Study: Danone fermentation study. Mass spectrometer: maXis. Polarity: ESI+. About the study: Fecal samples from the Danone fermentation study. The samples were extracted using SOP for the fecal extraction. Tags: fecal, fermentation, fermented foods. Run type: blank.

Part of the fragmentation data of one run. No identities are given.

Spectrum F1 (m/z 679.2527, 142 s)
323.7838 -- 209 | 333.2258 -- 217 | 337.0248 -- 157 | 337.0542 -- 157 | 337.1033 -- 7598 | 338.1067 -- 1799 | 339.1095 -- 187 | 362.0412 -- 164
363.0708 -- 157 | 364.7412 -- 299 | 365.1374 -- 10000 | 365.3038 -- 179 | 366.1410 -- 3196 | 367.1376 -- 209 | 368.4510 -- 172 | 373.2224 -- 231
413.0528 -- 209 | 451.0657 -- 164 | 457.5108 -- 194 | 466.7650 -- 149 | 469.1239 -- 224 | 469.9447 -- 157 | 519.0238 -- 231 | 561.9337 -- 172
587.5742 -- 179 | 597.9318 -- 172 | 600.6762 -- 164 | 612.6067 -- 239

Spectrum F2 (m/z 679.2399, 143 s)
185.0144 -- 169 | 266.0167 -- 169 | 324.4039 -- 151 | 330.1978 -- 212 | 337.0587 -- 236 | 337.1046 -- 3369 | 338.1077 -- 665 | 339.1057 -- 435
364.9365 -- 200 | 365.0782 -- 224 | 365.1361 -- 10000 | 366.0508 -- 175 | 366.1430 -- 1525 | 366.9831 -- 151 | 367.1610 -- 169 | 409.0504 -- 236
409.8099 -- 157 | 420.9970 -- 315 | 446.9990 -- 151 | 475.4796 -- 163 | 481.0002 -- 260 | 483.7248 -- 169 | 522.6351 -- 169 | 526.9466 -- 157
594.7224 -- 145 | 617.5202 -- 163 | 633.1081 -- 169 | 649.0133 -- 163

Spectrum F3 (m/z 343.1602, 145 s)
77.0385 -- 183 | 105.0346 -- 2605 | 106.0361 -- 218 | 111.0907 -- 190 | 135.0334 -- 141 | 149.0591 -- 317 | 151.0017 -- 155 | 163.0749 -- 10000
164.0800 -- 1508 | 179.0045 -- 148 | 203.0596 -- 204 | 209.0602 -- 148 | 231.9965 -- 155 | 267.0575 -- 408 | 281.0276 -- 169 | 283.0276 -- 373
319.0995 -- 127 | 327.0067 -- 120 | 341.2617 -- 282

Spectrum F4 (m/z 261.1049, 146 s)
105.0332 -- 10000 | 113.0589 -- 5634 | 156.0747 -- 3816 | 171.0112 -- 3636 | 220.0465 -- 3272 | 220.9172 -- 3090 | 236.9468 -- 3999 | 238.9530 -- 3816

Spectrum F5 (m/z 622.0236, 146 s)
129.0540 -- 914 | 186.9529 -- 1191 | 189.9601 -- 637 | 215.0183 -- 665 | 215.9144 -- 637 | 243.9433 -- 1053 | 245.9205 -- 859 | 248.9210 -- 1191
283.1581 -- 720 | 289.9478 -- 748 | 290.0126 -- 665 | 338.1041 -- 803 | 387.2852 -- 748 | 392.9922 -- 637 | 393.9705 -- 637 | 433.9796 -- 886
442.6747 -- 1108 | 443.0940 -- 748 | 446.8738 -- 665 | 459.1031 -- 665 | 479.0660 -- 748 | 509.0193 -- 748 | 527.1617 -- 665 | 540.0124 -- 2438
557.8896 -- 693 | 563.4348 -- 720 | 588.2877 -- 1274 | 622.0292 -- 10000

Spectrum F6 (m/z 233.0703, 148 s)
97.1031 -- 2023 | 105.0162 -- 1639 | 105.0347 -- 10000 | 131.0675 -- 1585 | 132.9249 -- 1311 | 148.0516 -- 1913 | 160.9918 -- 3334 | 163.0767 -- 1202
180.0027 -- 1421 | 188.9298 -- 1475 | 190.1003 -- 1202 | 197.0056 -- 2187 | 198.0507 -- 1859 | 201.0218 -- 1859 | 209.0689 -- 1695 | 215.0036 -- 2023
215.0316 -- 2679 | 215.1227 -- 1749 | 216.0237 -- 1695 | 220.0307 -- 1311 | 223.0373 -- 875 | 231.0260 -- 1093

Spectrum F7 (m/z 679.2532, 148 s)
149.0641 -- 204 | 264.9326 -- 150 | 301.8022 -- 170 | 337.0495 -- 170 | 337.1039 -- 3696 | 338.1107 -- 1620 | 339.1096 -- 272 | 341.9805 -- 191
342.1667 -- 204 | 344.9721 -- 150 | 362.0020 -- 184 | 365.1354 -- 10000 | 366.0697 -- 293 | 366.1398 -- 1648 | 367.1417 -- 606 | 372.9208 -- 150
378.1144 -- 163 | 381.1073 -- 157 | 395.9044 -- 177 | 424.4231 -- 163 | 459.9566 -- 300 | 467.9359 -- 163 | 527.4861 -- 170 | 550.2347 -- 184
556.9659 -- 163 | 619.5995 -- 163 | 631.8939 -- 170 | 632.2479 -- 163

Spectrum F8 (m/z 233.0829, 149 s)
105.0340 -- 719 | 132.9703 -- 187 | 147.9748 -- 168 | 149.0039 -- 246 | 149.9387 -- 296 | 160.9927 -- 197 | 168.9291 -- 197 | 174.0027 -- 276
179.0009 -- 207 | 179.0940 -- 237 | 197.0144 -- 197 | 209.0734 -- 266 | 210.0648 -- 177 | 211.0909 -- 158 | 215.0207 -- 1163 | 216.0265 -- 256
233.0792 -- 10000

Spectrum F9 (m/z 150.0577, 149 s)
96.0545 -- 946 | 99.0061 -- 710 | 105.0078 -- 710 | 105.0331 -- 10000 | 106.0387 -- 4493 | 121.0317 -- 676 | 122.0213 -- 1419 | 131.9305 -- 541

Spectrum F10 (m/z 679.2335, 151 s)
189.0398 -- 106 | 193.0546 -- 236 | 280.0518 -- 161 | 312.9531 -- 126 | 320.8727 -- 141 | 337.1043 -- 4763 | 338.1111 -- 1317 | 359.2516 -- 111
365.1378 -- 10000 | 366.1011 -- 241 | 366.1436 -- 1508 | 367.1250 -- 296 | 367.7989 -- 111 | 403.9666 -- 166 | 448.8581 -- 111 | 462.5605 -- 136
468.0683 -- 146 | 488.9504 -- 116 | 507.1203 -- 111 | 511.1942 -- 126 | 523.0773 -- 136 | 534.5016 -- 121 | 536.9244 -- 126 | 537.8735 -- 121
570.5704 -- 186 | 575.0826 -- 116 | 619.8746 -- 136 | 651.5432 -- 116

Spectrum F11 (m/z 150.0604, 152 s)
104.9995 -- 1192 | 105.0344 -- 10000 | 106.0366 -- 917 | 128.0180 -- 1146 | 132.0030 -- 2293 | 150.0627 -- 8529

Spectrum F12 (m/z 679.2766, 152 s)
105.0442 -- 164 | 166.0800 -- 191 | 169.2040 -- 212 | 222.0914 -- 150 | 285.0653 -- 150 | 337.1059 -- 4094 | 338.1041 -- 602 | 339.1134 -- 437
340.1212 -- 178 | 353.0710 -- 226 | 365.1343 -- 10000 | 366.1394 -- 1586 | 368.1616 -- 171 | 392.1049 -- 260 | 407.0715 -- 246 | 435.0005 -- 171
442.8738 -- 205 | 457.4671 -- 178 | 461.4827 -- 191 | 472.9975 -- 205 | 508.9480 -- 178 | 515.9791 -- 301 | 530.8771 -- 232 | 552.7056 -- 178
577.9824 -- 205 | 629.5669 -- 280 | 637.5321 -- 164 | 638.0872 -- 212

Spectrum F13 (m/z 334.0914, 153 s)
105.0341 -- 1012 | 116.9986 -- 168 | 125.0531 -- 188 | 149.0599 -- 10000 | 150.0626 -- 1801 | 151.0964 -- 265 | 156.0744 -- 181 | 172.0219 -- 251
190.0518 -- 230 | 191.0486 -- 168 | 197.0124 -- 195 | 198.1076 -- 209 | 258.0160 -- 230 | 276.9495 -- 174 | 278.8607 -- 181 | 285.0710 -- 370
286.0692 -- 237 | 287.1387 -- 202 | 291.1012 -- 161 | 291.2682 -- 265 | 295.0568 -- 161 | 303.0757 -- 293 | 303.1140 -- 154 | 303.8984 -- 161
319.1230 -- 244 | 324.1258 -- 244 | 326.8878 -- 188 | 334.0938 -- 2310

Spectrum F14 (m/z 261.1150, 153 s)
98.9749 -- 9425 | 105.0319 -- 6854 | 116.9625 -- 7713 | 118.9122 -- 7139 | 143.1040 -- 7139 | 144.9972 -- 5998 | 160.9924 -- 5998 | 190.0087 -- 9425
192.0015 -- 10000 | 195.0479 -- 7139 | 206.9251 -- 5714 | 229.0766 -- 7998 | 231.0076 -- 9425 | 235.2062 -- 7998 | 243.0763 -- 9141 | 256.9464 -- 6570

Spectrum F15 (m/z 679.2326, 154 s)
97.8759 -- 133 | 105.0349 -- 155 | 160.9859 -- 138 | 179.0057 -- 133 | 219.0242 -- 149 | 258.8894 -- 144 | 266.8736 -- 149 | 290.8268 -- 188
337.1060 -- 3455 | 338.1117 -- 442 | 364.9742 -- 127 | 365.1379 -- 10000 | 366.1377 -- 1277 | 367.1419 -- 459 | 368.9754 -- 216 | 418.0911 -- 111
434.8453 -- 116 | 441.1229 -- 111 | 467.0165 -- 177 | 469.0211 -- 138 | 487.1262 -- 138 | 510.3453 -- 149 | 606.9011 -- 188 | 612.8854 -- 254
634.9849 -- 122 | 637.9565 -- 171 | 643.9587 -- 177 | 644.1112 -- 122

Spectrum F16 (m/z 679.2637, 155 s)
160.1675 -- 136 | 172.1429 -- 183 | 224.0732 -- 159 | 263.9059 -- 154 | 337.1039 -- 5156 | 338.1094 -- 1124 | 339.1148 -- 136 | 340.1932 -- 112
365.0507 -- 314 | 365.1361 -- 10000 | 365.2013 -- 154 | 366.1381 -- 1484 | 367.1378 -- 169 | 407.0243 -- 126 | 417.0733 -- 122 | 478.8355 -- 154
484.0061 -- 131 | 489.8558 -- 117 | 490.9053 -- 159 | 523.0681 -- 136 | 525.1234 -- 136 | 559.9617 -- 112 | 572.4108 -- 159 | 582.9326 -- 112
585.5258 -- 154 | 587.9866 -- 164 | 637.2136 -- 145 | 656.1093 -- 117

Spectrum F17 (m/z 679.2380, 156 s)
149.0663 -- 217 | 197.0152 -- 185 | 198.9563 -- 223 | 204.0904 -- 191 | 226.0496 -- 172 | 243.1000 -- 217 | 253.0578 -- 185 | 300.8204 -- 159
331.8357 -- 159 | 337.1049 -- 5991 | 337.2438 -- 223 | 338.0734 -- 382 | 338.1126 -- 580 | 343.9470 -- 217 | 364.8528 -- 166 | 365.1362 -- 10000
366.1394 -- 2573 | 367.1443 -- 433 | 384.8803 -- 197 | 434.8791 -- 204 | 543.8661 -- 197 | 550.0540 -- 178 | 550.4620 -- 242 | 583.8725 -- 178
623.9543 -- 178 | 637.1301 -- 280 | 638.2125 -- 191 | 647.9422 -- 229

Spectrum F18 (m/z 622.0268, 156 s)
168.9671 -- 698 | 172.8736 -- 698 | 183.0127 -- 598 | 185.9511 -- 1197 | 197.0160 -- 623 | 243.9429 -- 673 | 244.9227 -- 723 | 245.9242 -- 598
289.9389 -- 748 | 307.1016 -- 948 | 334.0926 -- 723 | 337.1014 -- 1296 | 356.8904 -- 698 | 359.9965 -- 623 | 390.3917 -- 623 | 399.0692 -- 873
401.1588 -- 773 | 420.1400 -- 623 | 444.8192 -- 823 | 476.5461 -- 798 | 477.7961 -- 698 | 478.1941 -- 972 | 503.5087 -- 673 | 539.9828 -- 648
556.0347 -- 623 | 584.0737 -- 648 | 601.2505 -- 898 | 622.0286 -- 10000

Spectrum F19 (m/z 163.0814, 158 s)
77.0379 -- 1599 | 102.0619 -- 822 | 105.0349 -- 10000 | 106.0347 -- 959 | 139.9444 -- 1050 | 145.0640 -- 1096 | 160.9957 -- 1187

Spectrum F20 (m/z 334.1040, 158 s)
105.0125 -- 219 | 105.0331 -- 1836 | 106.0363 -- 176 | 149.0597 -- 10000 | 150.0620 -- 1244 | 151.0665 -- 205 | 178.9954 -- 132 | 195.0551 -- 117
196.9725 -- 293 | 197.0161 -- 373 | 198.0162 -- 168 | 198.9803 -- 197 | 202.0465 -- 146 | 207.0296 -- 234 | 250.9447 -- 161 | 282.9291 -- 307
295.0452 -- 132 | 299.1093 -- 132 | 310.8095 -- 117 | 315.1238 -- 263 | 334.1001 -- 1500

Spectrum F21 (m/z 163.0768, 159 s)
84.9582 -- 778 | 89.0601 -- 688 | 105.0327 -- 3474 | 106.0368 -- 958 | 119.9551 -- 988 | 139.9868 -- 958 | 152.9860 -- 659 | 163.0739 -- 10000

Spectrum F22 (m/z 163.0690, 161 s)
105.0322 -- 10000 | 106.0173 -- 711 | 117.0682 -- 844 | 137.0538 -- 2221 | 157.9707 -- 977 | 161.0523 -- 1022

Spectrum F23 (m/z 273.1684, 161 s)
105.0331 -- 510 | 172.9916 -- 1274 | 190.9527 -- 573 | 191.0382 -- 1146 | 201.0252 -- 701 | 211.0963 -- 541 | 222.7502 -- 892 | 229.0483 -- 669
230.9616 -- 923 | 253.1263 -- 988 | 271.0735 -- 605 | 273.1668 -- 10000

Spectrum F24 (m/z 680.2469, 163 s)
163.0770 -- 129 | 337.1057 -- 4285 | 338.1070 -- 808 | 339.1103 -- 157 | 348.9143 -- 111 | 364.9102 -- 111 | 365.0667 -- 263 | 365.1364 -- 10000
366.1379 -- 1976 | 367.1427 -- 143 | 391.1786 -- 106 | 406.8273 -- 129 | 475.0433 -- 249 | 485.0640 -- 102 | 539.0475 -- 129 | 585.0227 -- 102
618.5554 -- 102 | 618.9683 -- 115 | 637.5531 -- 157 | 668.9964 -- 143

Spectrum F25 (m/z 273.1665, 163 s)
83.0233 -- 1475 | 105.0244 -- 545 | 132.9052 -- 513 | 160.9952 -- 769 | 197.0183 -- 769 | 201.0195 -- 833 | 231.1374 -- 641 | 238.9212 -- 801
247.0817 -- 673 | 251.0527 -- 641 | 261.0982 -- 930 | 273.1684 -- 10000

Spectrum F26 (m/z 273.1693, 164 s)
154.9427 -- 492 | 158.0155 -- 515 | 197.0092 -- 398 | 223.0515 -- 632 | 255.0885 -- 375 | 269.1237 -- 492 | 273.1677 -- 10000

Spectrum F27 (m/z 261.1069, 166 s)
145.0549 -- 513 | 155.1420 -- 390 | 172.9404 -- 657 | 215.0300 -- 698 | 215.9337 -- 842 | 217.0771 -- 411 | 220.8652 -- 370 | 232.0407 -- 472
237.0697 -- 329 | 240.0803 -- 534 | 245.2281 -- 452 | 251.1272 -- 657 | 261.1085 -- 10000

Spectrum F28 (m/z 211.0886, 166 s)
95.0484 -- 359 | 99.9857 -- 291 | 105.0334 -- 4666 | 107.0865 -- 410 | 120.0898 -- 410 | 123.0426 -- 393 | 131.9294 -- 479 | 131.9804 -- 325
148.8382 -- 530 | 149.0601 -- 10000 | 150.0619 -- 2102 | 163.0218 -- 342 | 193.1190 -- 684 | 205.0444 -- 273

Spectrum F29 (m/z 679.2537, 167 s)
243.0971 -- 229 | 262.9482 -- 186 | 294.0509 -- 143 | 295.0480 -- 172 | 334.0276 -- 279 | 337.0660 -- 279 | 337.1054 -- 5200 | 338.1099 -- 901
365.1357 -- 10000 | 366.1384 -- 2439 | 371.0911 -- 157 | 372.0337 -- 157 | 398.1045 -- 164 | 428.8593 -- 172 | 447.8980 -- 150 | 461.1182 -- 179
464.8935 -- 186 | 465.6770 -- 157 | 467.5063 -- 164 | 479.9801 -- 193 | 494.9838 -- 222 | 524.8686 -- 186 | 603.4238 -- 164 | 604.0515 -- 207
618.4622 -- 179 | 637.3429 -- 250 | 638.8359 -- 236 | 651.5300 -- 150

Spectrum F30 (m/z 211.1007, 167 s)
77.0396 -- 314 | 105.0349 -- 2284 | 135.0591 -- 357 | 143.9940 -- 249 | 149.0595 -- 10000 | 150.0623 -- 1212 | 151.1461 -- 271 | 162.0110 -- 368
172.0720 -- 292 | 178.9988 -- 541 | 181.9481 -- 303 | 193.1808 -- 260 | 194.1217 -- 238 | 194.9086 -- 227 | 195.1203 -- 357 | 197.0120 -- 260
201.1170 -- 227

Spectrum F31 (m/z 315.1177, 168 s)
105.0330 -- 1370 | 149.0598 -- 10000 | 150.0640 -- 1055

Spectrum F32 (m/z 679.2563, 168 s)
149.0581 -- 177 | 163.0787 -- 190 | 193.0149 -- 147 | 216.1379 -- 159 | 294.9390 -- 171 | 310.8345 -- 226 | 314.8881 -- 153 | 337.0656 -- 410
337.1053 -- 6304 | 337.2092 -- 171 | 337.2330 -- 153 | 338.1041 -- 820 | 365.0706 -- 392 | 365.1376 -- 10000 | 365.2080 -- 177 | 366.1002 -- 196
366.1458 -- 1873 | 367.1489 -- 490 | 368.2065 -- 196 | 400.0848 -- 196 | 419.0045 -- 153 | 426.9417 -- 233 | 431.0556 -- 214 | 471.1065 -- 288
486.5139 -- 147 | 525.9245 -- 159 | 534.0152 -- 171 | 657.9966 -- 153

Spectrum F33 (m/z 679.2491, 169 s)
230.9560 -- 211 | 257.9815 -- 218 | 262.8899 -- 143 | 313.0439 -- 143 | 337.0527 -- 186 | 337.1054 -- 5527 | 338.1090 -- 1000 | 339.1101 -- 218
364.8352 -- 155 | 365.1361 -- 10000 | 365.6755 -- 186 | 365.8525 -- 162 | 366.1385 -- 2262 | 366.1969 -- 162 | 367.1440 -- 367 | 378.1556 -- 143
450.0018 -- 205 | 465.1091 -- 205 | 495.9426 -- 249 | 499.4992 -- 155 | 511.9572 -- 143 | 514.1639 -- 218 | 517.8462 -- 174 | 537.3480 -- 205
563.9400 -- 186 | 607.9871 -- 162 | 641.9701 -- 205 | 643.0233 -- 155

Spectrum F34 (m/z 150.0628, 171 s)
77.0376 -- 700 | 95.0509 -- 500 | 105.0337 -- 10000 | 106.0507 -- 500 | 126.9716 -- 500 | 150.0645 -- 5127

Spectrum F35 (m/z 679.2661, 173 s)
164.0769 -- 154 | 204.1439 -- 201 | 211.7931 -- 228 | 223.0680 -- 255 | 247.7814 -- 241 | 275.9421 -- 167 | 313.1037 -- 161 | 316.9593 -- 188
335.9734 -- 161 | 337.1057 -- 6323 | 338.1087 -- 1132 | 339.1083 -- 188 | 356.9213 -- 154 | 363.0107 -- 174 | 365.0721 -- 362 | 365.1354 -- 10000
365.2000 -- 167 | 366.1382 -- 3276 | 367.1404 -- 502 | 395.9462 -- 234 | 396.9071 -- 214 | 460.4866 -- 221 | 467.0743 -- 161 | 549.0373 -- 228
567.3779 -- 174 | 577.1805 -- 194 | 612.4391 -- 167 | 650.1536 -- 174

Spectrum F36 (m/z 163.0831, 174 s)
105.0334 -- 10000 | 128.9377 -- 725 | 135.9658 -- 536 | 139.9875 -- 978 | 141.0021 -- 694

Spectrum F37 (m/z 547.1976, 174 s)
85.1044 -- 177 | 124.1084 -- 278 | 149.0621 -- 261 | 166.0303 -- 219 | 199.0670 -- 219 | 233.0760 -- 1161 | 234.0147 -- 244 | 234.0740 -- 253
248.1764 -- 168 | 316.2686 -- 303 | 320.9855 -- 244 | 337.0177 -- 337 | 337.1063 -- 10000 | 337.9755 -- 219 | 338.0555 -- 177 | 338.1081 -- 1860
339.1122 -- 421 | 341.0765 -- 168 | 391.0770 -- 219 | 415.1140 -- 219 | 432.8315 -- 185 | 433.0645 -- 210 | 451.0539 -- 379 | 469.0732 -- 253
500.7927 -- 185 | 527.5001 -- 269 | 529.5426 -- 194 | 534.1019 -- 429

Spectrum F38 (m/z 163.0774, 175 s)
77.0350 -- 419 | 84.9583 -- 628 | 95.0505 -- 953 | 105.0329 -- 10000 | 121.0295 -- 512 | 145.0069 -- 442 | 163.0775 -- 7139

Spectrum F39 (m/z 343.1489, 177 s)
91.0528 -- 210 | 105.0334 -- 1989 | 106.0359 -- 224 | 119.0882 -- 294 | 135.0453 -- 140 | 144.9850 -- 217 | 149.0574 -- 308 | 150.0535 -- 266
163.0762 -- 10000 | 164.0788 -- 1533 | 167.0021 -- 203 | 190.9739 -- 182 | 195.0080 -- 133 | 196.9913 -- 140 | 201.0025 -- 140 | 221.1153 -- 336
249.9625 -- 210 | 265.0482 -- 203 | 267.0210 -- 126 | 283.0199 -- 154 | 283.0556 -- 168 | 285.0308 -- 161 | 302.0812 -- 133 | 302.1141 -- 140
302.9930 -- 154 | 303.0527 -- 203 | 327.2024 -- 168 | 341.2742 -- 133

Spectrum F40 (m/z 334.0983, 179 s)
78.0413 -- 287 | 84.9539 -- 257 | 89.0629 -- 337 | 105.0325 -- 1693 | 106.0345 -- 247 | 107.1098 -- 347 | 149.0610 -- 10000 | 150.0638 -- 2644
151.0657 -- 604 | 167.0376 -- 208 | 167.0697 -- 386 | 179.0016 -- 525 | 182.9843 -- 267 | 198.0283 -- 208 | 211.0302 -- 297 | 215.0224 -- 842
220.9110 -- 218 | 245.0506 -- 317 | 256.0831 -- 376 | 265.9982 -- 366 | 267.0569 -- 347 | 267.1145 -- 208 | 288.9438 -- 317 | 290.9257 -- 317
311.0638 -- 208 | 315.0100 -- 317 | 326.1439 -- 386 | 332.2221 -- 238

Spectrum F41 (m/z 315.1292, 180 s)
105.0339 -- 1021 | 149.0600 -- 10000 | 150.0627 -- 1179

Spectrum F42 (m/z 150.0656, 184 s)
84.9581 -- 602 | 86.0205 -- 1115 | 91.0519 -- 482 | 95.0457 -- 572 | 104.0052 -- 1115 | 105.0336 -- 7051 | 106.0349 -- 2200 | 111.0885 -- 844
123.0759 -- 814 | 128.0066 -- 1175 | 131.9259 -- 844 | 136.0515 -- 934 | 150.0623 -- 10000

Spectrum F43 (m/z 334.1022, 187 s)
98.9736 -- 125 | 105.0347 -- 785 | 128.1236 -- 135 | 131.0055 -- 114 | 149.0599 -- 10000 | 150.0618 -- 590 | 151.0723 -- 233 | 179.0019 -- 135
180.0079 -- 141 | 197.0093 -- 260 | 209.0687 -- 211 | 215.0193 -- 856 | 216.0682 -- 222 | 221.0408 -- 152 | 226.8674 -- 141 | 237.1293 -- 108
252.9787 -- 103 | 258.9903 -- 206 | 267.0481 -- 157 | 268.8902 -- 135 | 282.0790 -- 374 | 289.1414 -- 125 | 296.1016 -- 255 | 330.8503 -- 157
331.2140 -- 119 | 331.8540 -- 141 | 332.2038 -- 135 | 334.1003 -- 1392

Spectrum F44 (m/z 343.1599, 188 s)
95.0454 -- 144 | 105.0328 -- 2507 | 106.0368 -- 215 | 136.9301 -- 129 | 149.0454 -- 158 | 157.0167 -- 215 | 163.0754 -- 10000 | 164.0576 -- 144
164.0805 -- 1071 | 186.0485 -- 122 | 186.8813 -- 158 | 197.0096 -- 144 | 224.9128 -- 180 | 227.0888 -- 129 | 230.9391 -- 158 | 233.8508 -- 158
237.0814 -- 158 | 252.9809 -- 129 | 255.9606 -- 136 | 261.0352 -- 230 | 267.0507 -- 151 | 268.0696 -- 266 | 277.9050 -- 237 | 282.0841 -- 129
283.0403 -- 172 | 306.1343 -- 287 | 323.2297 -- 151 | 341.0175 -- 259

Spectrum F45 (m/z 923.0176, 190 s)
110.8463 -- 366 | 175.9886 -- 434 | 229.9283 -- 725 | 245.9398 -- 748 | 247.9280 -- 950 | 248.9188 -- 710 | 250.9150 -- 426 | 258.9617 -- 479
259.9314 -- 508 | 299.9213 -- 508 | 319.9361 -- 508 | 321.9342 -- 1010 | 350.9642 -- 396 | 431.9467 -- 695 | 433.9447 -- 800 | 451.9596 -- 628
453.9485 -- 590 | 545.9604 -- 426 | 563.9705 -- 471 | 565.9562 -- 1159 | 657.9663 -- 628 | 675.9779 -- 366 | 677.9738 -- 3110 | 678.9711 -- 538
789.9908 -- 5181 | 790.9963 -- 1069 | 807.9931 -- 778 | 923.0120 -- 10000

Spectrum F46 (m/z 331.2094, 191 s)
105.0314 -- 431 | 106.0380 -- 162 | 147.8538 -- 195 | 149.0599 -- 10000 | 150.0415 -- 128 | 150.0731 -- 195 | 150.9726 -- 162 | 163.1458 -- 175
171.0347 -- 155 | 174.0938 -- 195 | 178.9996 -- 283 | 191.0240 -- 128 | 197.0214 -- 195 | 200.9599 -- 189 | 234.1028 -- 148 | 237.1164 -- 189
253.0201 -- 168 | 262.9608 -- 202 | 271.0252 -- 135 | 282.0830 -- 229 | 283.8668 -- 155 | 285.1812 -- 148 | 298.0221 -- 155 | 307.0140 -- 202
315.0990 -- 243 | 323.0051 -- 209 | 329.1978 -- 593 | 331.2087 -- 6973

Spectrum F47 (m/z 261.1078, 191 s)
136.9301 -- 1071 | 149.0538 -- 519 | 156.9995 -- 519 | 187.0350 -- 519 | 187.9034 -- 649 | 215.0302 -- 1234 | 243.0629 -- 746 | 261.1083 -- 10000

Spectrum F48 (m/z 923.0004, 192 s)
229.9247 -- 715 | 246.9392 -- 373 | 247.9339 -- 1741 | 248.9165 -- 738 | 250.9131 -- 458 | 256.9653 -- 451 | 299.9288 -- 388 | 319.9316 -- 637
321.9301 -- 1360 | 330.9660 -- 373 | 339.9461 -- 381 | 341.9429 -- 567 | 357.9439 -- 381 | 451.9568 -- 520 | 453.9522 -- 956 | 454.9327 -- 520
543.9541 -- 474 | 545.9540 -- 894 | 563.9702 -- 427 | 565.9672 -- 1026 | 566.9617 -- 528 | 657.9807 -- 590 | 675.9791 -- 692 | 677.9761 -- 4484
678.9803 -- 451 | 789.9922 -- 5580 | 790.9969 -- 1041 | 923.0116 -- 10000

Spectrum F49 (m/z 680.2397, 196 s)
105.0317 -- 205 | 182.9195 -- 163 | 237.0702 -- 187 | 243.0901 -- 145 | 249.0154 -- 211 | 263.9530 -- 175 | 337.1048 -- 3794 | 338.1061 -- 969
343.0102 -- 211 | 345.1284 -- 187 | 360.1723 -- 145 | 361.9259 -- 145 | 365.1374 -- 10000 | 366.1384 -- 3149 | 367.1396 -- 385 | 379.9619 -- 126
383.1014 -- 181 | 401.2299 -- 138 | 402.8944 -- 126 | 418.8961 -- 205 | 463.8987 -- 163 | 526.1734 -- 138 | 534.8282 -- 175 | 537.8730 -- 151
598.0085 -- 157 | 602.7025 -- 157 | 612.0522 -- 181 | 621.7167 -- 151

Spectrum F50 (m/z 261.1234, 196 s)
79.0568 -- 5130 | 84.0399 -- 5387 | 105.0323 -- 10000 | 116.0043 -- 7692 | 136.9334 -- 7438 | 159.0271 -- 6924 | 178.9534 -- 8465 | 227.1696 -- 4616
231.0947 -- 5644 | 238.9663 -- 4873 | 239.0768 -- 6671 | 256.9110 -- 4360

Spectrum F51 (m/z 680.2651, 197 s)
149.0594 -- 142 | 223.0545 -- 218 | 298.8446 -- 202 | 337.1061 -- 5781 | 338.1057 -- 1313 | 339.1272 -- 305 | 340.1081 -- 169 | 365.0917 -- 573
365.1385 -- 10000 | 366.1396 -- 2578 | 367.1416 -- 518 | 411.0069 -- 180 | 451.8001 -- 131 | 473.8167 -- 207 | 478.4231 -- 153 | 486.9798 -- 142
494.4732 -- 164 | 498.9246 -- 207 | 505.0146 -- 169 | 523.8263 -- 131 | 528.0131 -- 174 | 540.0269 -- 218 | 540.5643 -- 240 | 542.1078 -- 229
565.1439 -- 202 | 592.0599 -- 191 | 596.0024 -- 174 | 655.0796 -- 131
